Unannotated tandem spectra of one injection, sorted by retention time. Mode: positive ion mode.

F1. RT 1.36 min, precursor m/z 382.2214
70.0597 -- 13
84.0770 -- 34
102.0518 -- 13
110.0676 -- 31
113.0667 -- 19
115.0857 -- 15
129.0994 -- 100
156.0751 -- 22
204.1325 -- 13
252.0741 -- 18

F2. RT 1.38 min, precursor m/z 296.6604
84.0402 -- 29
84.0769 -- 33
86.0921 -- 30
102.0510 -- 19
110.0699 -- 17
120.0780 -- 100
129.0998 -- 40
130.0835 -- 22
147.1096 -- 26
166.0848 -- 39

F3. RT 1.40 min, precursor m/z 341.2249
70.0592 -- 11
83.0560 -- 10
84.0766 -- 13
86.0927 -- 10
110.0672 -- 100
111.0703 -- 9
185.1275 -- 18
236.1758 -- 11
280.1668 -- 21
332.7126 -- 10

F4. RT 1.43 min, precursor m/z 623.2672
129.0998 -- 61
272.1161 -- 36
337.1508 -- 56
355.1637 -- 96
415.9727 -- 54
442.1930 -- 51
455.9831 -- 38
477.9965 -- 100
540.0164 -- 97
558.0253 -- 46

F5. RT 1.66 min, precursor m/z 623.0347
351.9568 -- 33
393.9695 -- 43
455.9833 -- 25
477.9962 -- 42
540.0096 -- 92
541.0079 -- 26
558.0213 -- 74
623.0300 -- 100

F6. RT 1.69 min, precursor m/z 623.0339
331.9579 -- 42
394.9750 -- 26
415.9711 -- 32
455.9966 -- 24
475.9865 -- 31
478.0008 -- 25
540.0048 -- 100
558.0120 -- 42
623.0296 -- 63

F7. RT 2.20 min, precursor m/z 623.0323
246.9857 -- 19
351.9526 -- 23
393.9729 -- 33
477.9900 -- 60
540.0059 -- 100
558.0234 -- 77
559.0175 -- 22
623.0408 -- 59

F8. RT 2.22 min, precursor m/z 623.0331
415.9696 -- 32
476.0013 -- 21
477.9974 -- 21
540.0123 -- 100
558.0185 -- 25
623.0305 -- 92

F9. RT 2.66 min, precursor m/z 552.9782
70.0615 -- 17
84.0760 -- 88
113.0675 -- 21
115.0834 -- 20
126.0886 -- 72
129.1000 -- 100
159.0735 -- 21
169.0594 -- 17
172.1066 -- 26
186.1222 -- 29

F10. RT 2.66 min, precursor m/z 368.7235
70.0607 -- 37
84.0758 -- 31
120.0791 -- 12
129.0990 -- 100
136.0744 -- 9
169.0960 -- 7
226.1565 -- 27
227.1047 -- 10
244.1691 -- 17
323.2068 -- 11

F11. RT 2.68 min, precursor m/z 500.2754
84.0771 -- 24
129.0995 -- 100
222.1256 -- 12
240.1332 -- 39
243.1339 -- 20
341.1827 -- 13
351.1682 -- 12
369.1786 -- 37
370.1834 -- 13
500.2771 -- 21

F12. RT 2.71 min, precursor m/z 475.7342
70.0603 -- 33
84.0396 -- 20
84.0759 -- 41
102.0501 -- 36
110.0672 -- 46
129.0996 -- 100
156.0747 -- 99
235.1185 -- 38
240.1336 -- 21
253.1300 -- 91

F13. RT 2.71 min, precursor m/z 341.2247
83.0551 -- 14
84.0759 -- 22
86.0916 -- 13
110.0671 -- 100
111.0707 -- 14
129.1010 -- 14
147.1130 -- 12
185.1296 -- 13
280.1663 -- 18
332.7103 -- 13

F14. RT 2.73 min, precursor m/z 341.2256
83.0549 -- 5
84.0763 -- 11
110.0680 -- 100
129.0994 -- 5
185.1265 -- 12
191.1175 -- 5
274.2145 -- 8
276.1659 -- 8
280.1656 -- 25
297.1923 -- 6

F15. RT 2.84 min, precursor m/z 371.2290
84.0756 -- 43
86.0919 -- 31
102.0515 -- 9
110.0669 -- 20
120.0761 -- 17
129.0990 -- 100
136.0739 -- 13
229.1521 -- 10
240.1339 -- 23
258.1461 -- 8

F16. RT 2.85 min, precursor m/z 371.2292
70.0599 -- 11
84.0383 -- 12
84.0761 -- 43
86.0898 -- 19
110.0703 -- 24
120.0779 -- 23
129.0993 -- 100
136.0749 -- 13
240.1327 -- 18
364.1287 -- 8

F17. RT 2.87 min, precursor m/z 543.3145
129.1001 -- 39
130.0826 -- 38
147.1088 -- 46
173.0919 -- 25
197.1287 -- 26
230.1486 -- 18
248.1613 -- 60
296.1602 -- 22
319.1972 -- 29
543.3140 -- 100

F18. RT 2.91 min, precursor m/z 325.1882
70.0601 -- 97
84.0763 -- 49
86.0921 -- 100
110.0702 -- 24
112.0816 -- 17
129.0995 -- 59
136.0735 -- 21
226.1177 -- 20
268.1776 -- 19
269.1220 -- 18

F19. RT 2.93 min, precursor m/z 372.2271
84.0403 -- 19
84.0758 -- 38
86.0908 -- 21
110.0682 -- 18
120.0752 -- 12
129.0993 -- 100
130.1024 -- 9
136.0723 -- 10
240.1357 -- 13
258.1436 -- 9

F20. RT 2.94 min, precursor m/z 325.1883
70.0601 -- 76
84.0411 -- 13
84.0770 -- 29
86.0921 -- 100
110.0680 -- 19
112.0841 -- 15
129.1001 -- 56
136.0731 -- 20
157.1071 -- 13
199.1068 -- 16

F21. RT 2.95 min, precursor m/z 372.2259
70.0607 -- 10
72.0753 -- 11
84.0404 -- 10
84.0765 -- 27
86.0914 -- 28
110.0661 -- 16
129.0999 -- 100
136.0726 -- 8
229.1210 -- 8
240.1364 -- 11

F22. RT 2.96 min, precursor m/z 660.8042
84.0757 -- 27
86.0934 -- 20
102.0511 -- 20
129.0998 -- 100
147.1098 -- 20
226.1160 -- 32
244.1297 -- 30
258.1436 -- 21
276.1563 -- 15
360.1276 -- 20

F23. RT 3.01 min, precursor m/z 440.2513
70.0600 -- 99
84.0765 -- 55
86.0916 -- 21
110.0675 -- 44
129.0995 -- 100
141.1003 -- 83
169.0949 -- 65
215.1372 -- 53
240.1344 -- 37
298.1398 -- 26

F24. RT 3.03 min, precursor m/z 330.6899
70.0598 -- 39
84.0761 -- 46
86.0920 -- 96
110.0672 -- 28
120.0782 -- 100
129.1010 -- 58
136.0724 -- 24
173.1267 -- 56
197.1037 -- 29
201.1208 -- 47

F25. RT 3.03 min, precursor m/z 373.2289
70.0579 -- 11
84.0759 -- 44
86.0918 -- 33
110.0666 -- 12
129.1003 -- 100
136.0726 -- 10
147.1111 -- 11
201.1241 -- 19
240.1349 -- 16
260.2006 -- 10

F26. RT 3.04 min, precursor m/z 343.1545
70.0610 -- 18
84.0766 -- 21
86.0913 -- 43
102.0510 -- 11
110.0674 -- 100
120.0761 -- 14
129.0992 -- 23
136.0742 -- 13
156.0723 -- 14
201.1255 -- 12

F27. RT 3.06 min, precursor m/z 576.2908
84.0758 -- 22
86.0933 -- 35
110.0673 -- 100
129.0995 -- 44
213.0863 -- 18
234.1440 -- 20
320.1717 -- 21
321.1759 -- 24
348.1668 -- 41
371.1585 -- 18

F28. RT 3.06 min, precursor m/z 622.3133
70.0596 -- 18
86.0910 -- 14
110.0676 -- 18
129.0995 -- 47
136.0753 -- 13
203.1022 -- 100
230.1104 -- 14
231.0961 -- 25
240.1360 -- 19
540.0077 -- 21

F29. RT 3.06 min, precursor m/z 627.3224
84.0762 -- 25
110.0674 -- 14
129.0997 -- 100
185.0902 -- 17
216.1351 -- 16
231.0955 -- 21
313.1870 -- 23
442.2328 -- 26
483.2195 -- 19
561.2844 -- 17

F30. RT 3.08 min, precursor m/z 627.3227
84.0768 -- 24
129.0991 -- 100
216.1311 -- 19
231.0958 -- 13
313.1862 -- 26
442.2344 -- 21
465.2141 -- 14
466.1959 -- 14
483.2182 -- 30
561.2890 -- 20

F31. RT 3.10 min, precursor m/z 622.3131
70.0601 -- 23
84.0764 -- 10
129.1005 -- 19
159.0743 -- 10
185.0918 -- 11
203.1017 -- 100
204.1031 -- 11
230.1133 -- 14
231.0970 -- 28
359.1541 -- 9

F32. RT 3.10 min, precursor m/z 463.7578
70.0596 -- 48
84.0759 -- 18
86.0935 -- 21
110.0683 -- 41
120.0788 -- 20
129.0994 -- 46
201.0842 -- 19
215.1376 -- 100
340.1652 -- 27
357.1879 -- 23

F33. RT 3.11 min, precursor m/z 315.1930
72.0742 -- 14
84.0761 -- 20
86.0922 -- 27
110.0677 -- 100
120.0776 -- 43
129.0994 -- 58
164.1162 -- 13
197.1280 -- 22
209.1386 -- 44
237.1324 -- 14

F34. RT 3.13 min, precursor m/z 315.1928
72.0760 -- 16
84.0763 -- 23
86.0919 -- 50
110.0682 -- 100
120.0769 -- 53
129.0994 -- 52
164.1164 -- 19
197.1288 -- 16
209.1396 -- 37
237.1335 -- 13

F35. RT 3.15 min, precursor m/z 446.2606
70.0597 -- 31
86.0911 -- 53
110.0665 -- 34
120.0776 -- 49
129.0985 -- 31
173.1283 -- 27
188.1033 -- 25
198.0871 -- 43
203.1013 -- 100
216.0985 -- 27

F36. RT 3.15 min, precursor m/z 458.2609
70.0604 -- 21
72.0751 -- 10
84.0759 -- 13
86.0920 -- 40
129.1005 -- 33
173.1261 -- 11
187.1436 -- 8
215.1387 -- 100
229.1568 -- 13
272.1620 -- 17

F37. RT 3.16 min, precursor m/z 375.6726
70.0595 -- 19
84.0759 -- 48
86.0928 -- 44
110.0683 -- 37
120.0772 -- 19
129.0999 -- 100
171.0761 -- 19
185.0517 -- 25
240.1320 -- 17
260.1955 -- 17

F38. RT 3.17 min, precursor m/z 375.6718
70.0596 -- 22
84.0392 -- 21
84.0760 -- 43
86.0914 -- 34
102.0512 -- 21
110.0686 -- 49
120.0761 -- 28
129.0998 -- 100
201.1240 -- 28
226.1264 -- 24

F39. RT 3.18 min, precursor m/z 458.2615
70.0599 -- 21
72.0748 -- 13
84.0391 -- 12
86.0923 -- 48
129.0991 -- 21
155.0793 -- 12
215.1383 -- 100
216.1438 -- 17
229.1537 -- 15
272.1594 -- 25

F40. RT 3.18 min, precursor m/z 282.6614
70.0598 -- 13
84.0758 -- 17
86.0910 -- 12
103.0477 -- 21
110.0675 -- 20
116.0697 -- 10
120.0772 -- 100
136.0728 -- 7
236.1334 -- 7
271.1748 -- 7

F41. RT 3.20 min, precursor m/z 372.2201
70.0595 -- 15
84.0760 -- 28
86.0914 -- 61
110.0664 -- 14
129.0993 -- 97
130.1031 -- 12
173.1269 -- 100
186.1231 -- 22
229.1539 -- 54
297.1585 -- 10

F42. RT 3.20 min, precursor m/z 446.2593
70.0609 -- 59
72.0754 -- 39
86.0924 -- 54
110.0678 -- 41
120.0773 -- 100
129.1004 -- 52
188.1006 -- 50
198.0862 -- 59
201.1221 -- 46
203.1021 -- 88

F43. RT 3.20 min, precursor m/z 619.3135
70.0599 -- 43
86.0917 -- 40
157.0947 -- 31
185.0913 -- 46
251.1034 -- 48
268.1291 -- 59
286.1375 -- 32
338.1392 -- 30
417.1856 -- 26
435.1905 -- 100

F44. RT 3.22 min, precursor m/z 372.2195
70.0599 -- 27
72.0759 -- 10
84.0399 -- 14
84.0761 -- 30
86.0921 -- 75
110.0675 -- 12
129.0994 -- 100
173.1267 -- 63
186.1232 -- 17
229.1551 -- 54

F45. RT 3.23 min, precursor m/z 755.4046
86.0916 -- 18
200.1032 -- 18
214.1171 -- 19
230.1135 -- 100
325.1542 -- 18
342.1790 -- 18
343.1952 -- 30
385.2223 -- 25
398.2434 -- 26
413.2155 -- 33

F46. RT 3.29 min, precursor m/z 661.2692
86.0929 -- 60
88.0344 -- 31
130.0471 -- 21
136.0734 -- 20
158.0415 -- 45
201.1228 -- 42
203.0658 -- 28
231.0628 -- 52
273.0728 -- 100
388.0993 -- 81

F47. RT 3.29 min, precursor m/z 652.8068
84.0759 -- 28
129.0990 -- 100
130.0847 -- 16
213.0887 -- 26
226.1188 -- 42
231.0979 -- 15
258.1445 -- 20
344.1282 -- 22
544.2087 -- 19
652.8098 -- 18

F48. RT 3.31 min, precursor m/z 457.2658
70.0600 -- 42
84.0764 -- 20
86.0921 -- 49
110.0690 -- 26
120.0771 -- 23
129.0998 -- 27
132.0999 -- 14
201.1231 -- 24
229.1537 -- 100
243.1366 -- 14

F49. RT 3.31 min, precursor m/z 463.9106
70.0605 -- 47
72.0756 -- 34
86.0916 -- 68
110.0682 -- 100
120.0770 -- 42
129.1001 -- 25
136.0732 -- 52
201.1220 -- 35
215.1386 -- 54
454.2413 -- 24

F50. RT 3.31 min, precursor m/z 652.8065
84.0765 -- 27
86.0913 -- 21
129.0991 -- 100
213.0862 -- 27
215.1394 -- 22
226.1187 -- 33
244.1264 -- 32
344.1249 -- 19
544.2099 -- 32
652.8039 -- 24

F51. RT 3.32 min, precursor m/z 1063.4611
129.1009 -- 9
296.1255 -- 11
360.1253 -- 14
560.1986 -- 16
585.2468 -- 17
627.2951 -- 10
691.3002 -- 22
692.3091 -- 10
999.4776 -- 24
1063.4631 -- 100

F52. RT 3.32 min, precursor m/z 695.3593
70.0608 -- 25
86.0928 -- 19
110.0675 -- 56
129.0978 -- 19
169.0959 -- 56
215.1386 -- 100
216.0978 -- 20
300.1390 -- 22
313.1199 -- 21
481.2148 -- 38

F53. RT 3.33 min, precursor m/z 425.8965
70.0596 -- 63
86.0916 -- 48
102.0507 -- 30
110.0678 -- 100
129.0987 -- 54
136.0733 -- 39
215.1397 -- 63
227.1022 -- 29
381.2270 -- 61
399.2365 -- 40

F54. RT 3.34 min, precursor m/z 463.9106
70.0600 -- 43
86.0914 -- 51
102.0517 -- 20
110.0676 -- 100
120.0776 -- 28
136.0728 -- 31
201.1225 -- 31
215.1388 -- 63
253.1661 -- 25
454.2431 -- 31

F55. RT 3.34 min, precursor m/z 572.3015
70.0595 -- 26
84.0758 -- 28
129.0994 -- 100
173.1276 -- 48
185.0883 -- 29
187.1071 -- 65
201.1242 -- 37
203.1016 -- 60
216.1344 -- 32
231.0971 -- 43

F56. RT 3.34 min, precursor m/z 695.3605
70.0610 -- 21
110.0673 -- 88
169.0966 -- 36
215.1375 -- 100
216.0979 -- 22
216.1405 -- 15
300.1399 -- 15
481.2123 -- 27
683.3846 -- 14
695.3612 -- 22

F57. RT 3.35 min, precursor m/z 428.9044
70.0607 -- 44
84.0760 -- 50
86.0925 -- 39
110.0671 -- 63
124.0834 -- 48
129.0997 -- 100
133.0578 -- 31
136.0734 -- 32
215.1387 -- 33
381.2248 -- 53

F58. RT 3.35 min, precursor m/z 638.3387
70.0602 -- 19
110.0678 -- 76
129.0980 -- 36
136.0739 -- 19
215.1387 -- 100
245.0767 -- 16
531.2770 -- 16
548.2916 -- 13
569.3468 -- 18
638.3394 -- 24

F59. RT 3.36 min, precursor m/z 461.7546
70.0599 -- 30
86.0925 -- 41
110.0675 -- 100
112.0837 -- 22
136.0738 -- 24
201.1229 -- 31
215.1385 -- 54
227.1029 -- 17
253.1662 -- 19
454.2437 -- 34

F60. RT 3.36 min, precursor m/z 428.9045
70.0601 -- 42
84.0762 -- 41
86.0921 -- 38
110.0675 -- 100
124.0835 -- 47
129.0995 -- 69
197.1284 -- 21
215.1393 -- 30
381.2251 -- 47
382.2279 -- 22

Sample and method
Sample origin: Homo sapiens
Acquired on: maXis
Extract: ethyl acetate and methanol
Material: sputum
Method: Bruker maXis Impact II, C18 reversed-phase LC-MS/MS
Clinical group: cystic fibrosis
Project: Longitudinal CF Sputum Samples
MassIVE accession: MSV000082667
